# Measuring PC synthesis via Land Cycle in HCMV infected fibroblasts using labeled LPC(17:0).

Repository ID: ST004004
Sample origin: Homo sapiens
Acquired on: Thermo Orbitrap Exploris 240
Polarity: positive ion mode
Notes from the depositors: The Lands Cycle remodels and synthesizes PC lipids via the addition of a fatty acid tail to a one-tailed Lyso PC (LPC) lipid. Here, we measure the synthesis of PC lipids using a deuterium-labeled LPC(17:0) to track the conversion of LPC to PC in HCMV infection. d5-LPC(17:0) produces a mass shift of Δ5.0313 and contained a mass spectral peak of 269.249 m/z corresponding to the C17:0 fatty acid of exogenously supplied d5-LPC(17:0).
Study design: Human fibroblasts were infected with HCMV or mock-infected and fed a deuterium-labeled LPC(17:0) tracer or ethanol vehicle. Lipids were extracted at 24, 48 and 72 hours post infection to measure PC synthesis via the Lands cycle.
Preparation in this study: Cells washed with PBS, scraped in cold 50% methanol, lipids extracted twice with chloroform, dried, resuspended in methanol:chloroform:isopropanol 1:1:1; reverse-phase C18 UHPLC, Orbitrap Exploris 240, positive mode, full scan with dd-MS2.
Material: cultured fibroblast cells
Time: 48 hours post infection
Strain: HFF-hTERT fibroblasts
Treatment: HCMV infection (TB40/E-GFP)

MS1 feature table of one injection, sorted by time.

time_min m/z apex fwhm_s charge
13.91 993.8820 2.2e5 6 1
13.93 1059.0056 1.2e5 6 -
13.93 809.7149 5.4e4 6 1
13.94 766.7439 2.7e5 5 1
13.95 771.6992 2.2e5 5 1
13.96 850.8375 2.4e5 6 1
13.96 804.7595 6.4e4 6 -
13.96 888.8528 5.9e4 6 1
13.97 1019.8979 7.0e4 6 1
13.98 1014.9419 2.3e5 6 1
13.99 1099.0361 1.7e5 6 1
13.99 1035.0047 5.3e4 3 -
14.00 976.9272 1.1e5 6 1
14.00 1061.0211 9.8e4 6 -
14.00 1429.2403 6.3e4 16 1
14.06 1062.0240 7.7e4 6 -
14.06 1004.9940 6.1e4 6 1
14.06 1239.8433 5.7e4 3 2
14.07 950.8890 1.1e5 4 1
14.07 1034.9836 7.4e4 4 1
14.07 1002.9425 6.9e4 8 1
14.08 1087.0364 6.7e4 9 1
14.12 796.7905 7.8e4 4 1
14.13 775.6726 5.6e4 4 1
14.14 754.7437 4.7e5 4 1
14.14 940.8842 5.5e4 4 -
14.15 850.8376 4.0e5 6 1
14.15 822.8063 2.8e5 6 1
14.15 807.7710 1.9e5 7 1
14.15 836.8216 1.4e5 5 1
14.15 853.7008 8.8e4 4 1
14.15 1522.4237 8.5e4 4 1
14.15 856.7907 7.6e4 4 1
14.15 763.7312 7.1e4 5 1
14.15 1543.4836 6.0e4 4 1
14.16 964.9263 3.6e5 5 1
14.16 1049.0206 2.2e5 6 -
14.16 1548.4398 1.3e5 4 1
14.16 1035.0043 7.1e4 8 1
14.18 801.6887 1.4e5 6 1
14.18 969.8819 7.0e4 6 1
14.19 1050.0241 1.8e5 6 1
14.19 1278.3530 7.9e4 5 2
14.22 990.9420 5.8e5 6 1
14.22 1076.0398 4.7e5 6 1
14.25 995.8977 1.5e5 6 1
14.26 1075.0364 6.1e5 6 -
14.26 1101.0520 4.9e5 4 1
14.26 1016.9578 3.8e5 6 1
14.26 806.7752 1.5e5 4 -
14.26 760.5853 1.5e5 3 1
14.26 966.8995 1.5e5 4 1
14.26 1061.0204 1.4e5 6 1
14.26 1087.0367 1.3e5 3 1
14.26 890.8686 1.2e5 4 1
14.26 1021.9136 1.2e5 6 1
14.26 811.7301 8.4e4 6 1
14.26 1457.2709 7.6e4 7 1
14.26 1032.9898 7.6e4 5 -
14.26 1078.0465 5.8e4 5 -
14.26 1059.0046 5.5e4 3 -
14.26 978.8486 5.2e4 8 -
14.28 882.8063 1.4e5 5 1
14.28 887.7615 7.6e4 4 1
14.33 1314.3641 5.1e4 5 2
14.34 773.7148 6.9e4 4 1
14.34 1042.9739 6.7e4 8 1
14.35 799.7305 1.1e5 5 1
14.35 852.8533 6.0e4 4 -
14.36 787.7306 5.6e4 4 -
14.37 732.5541 4.5e5 4 -
14.37 788.6158 2.5e5 5 -
14.37 878.8690 1.2e5 6 1
14.37 794.7750 1.1e5 5 1
14.37 704.5164 9.1e4 8 1
14.43 858.8064 5.2e4 5 1
14.50 1365.1469 7.7e4 5 1
14.51 1286.0074 6.2e4 4 -
14.52 1281.0522 1.8e5 4 1
14.52 992.9575 1.7e5 5 1
14.52 1077.0523 1.5e5 5 1
14.52 997.9129 6.9e4 4 1
14.53 803.7049 6.5e4 6 1
14.53 838.8374 5.6e4 4 -
14.54 782.7750 6.0e5 4 1
14.54 852.8532 1.7e5 4 1
14.54 824.8212 1.0e5 4 1
14.56 808.7907 5.3e5 5 1
14.56 813.7459 3.8e5 5 1
14.57 850.8381 5.5e4 6 -
14.58 892.8844 5.4e5 5 1
14.58 1018.9735 1.9e5 6 1
14.58 1103.0672 1.2e5 6 1
14.58 878.8690 9.8e4 6 1
14.58 835.8058 5.9e4 10 1
14.59 1044.9894 9.7e4 6 1
14.59 1129.0830 6.8e4 6 1
14.64 834.8067 6.6e4 4 -
14.64 839.7613 5.3e4 4 1
14.66 918.8996 7.6e4 4 1
